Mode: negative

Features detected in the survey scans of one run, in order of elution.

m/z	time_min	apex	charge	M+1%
207.829	12.03	8.1e0	-	-
113.933	12.03	8.1e0	-	-
125.927	12.03	1.5e1	-	-
200.858	12.03	1.4e1	-	-
272.787	12.03	8.0e0	-	-
102.949	12.04	2.3e1	-	-
311.168	12.04	1.3e1	-	-
178.978	12.04	9.1e0	-	-
141.864	12.05	1.1e1	-	-
127.874	12.06	2.0e1	-	-
136.891	12.06	1.4e1	-	-
146.946	12.07	1.0e1	-	-
339.194	12.07	7.3e0	-	-
188.847	12.08	6.1e0	-	-
123.904	12.09	5.1e0	-	-
138.871	12.09	5.1e0	-	-
153.874	12.10	7.6e0	-	-
297.159	12.11	6.1e0	-	-
311.174	12.12	1.9e1	-	-
199.853	12.12	1.6e1	-	-
219.859	12.12	4.1e0	-	-
159.870	12.13	8.4e0	-	-
178.868	12.13	8.1e0	-	-
170.833	12.14	2.5e1	-	-
125.875	12.15	1.9e1	-	-
141.870	12.15	1.3e1	-	-
162.983	12.15	1.1e1	-	-
174.867	12.15	1.1e1	-	-
127.871	12.16	1.8e1	-	-
197.806	12.17	2.5e1	-	-
172.868	12.17	1.1e1	-	-
265.150	12.18	1.6e1	-	-
476.195	12.18	9.1e0	-	-
190.845	12.18	6.1e0	-	-
117.928	12.19	3.6e1	-	-
206.976	12.19	1.2e1	-	-
199.808	12.19	1.9e1	-	-
160.845	12.20	2.4e1	-	-
163.862	12.20	8.1e0	-	-
485.277	12.21	1.9e1	-	-
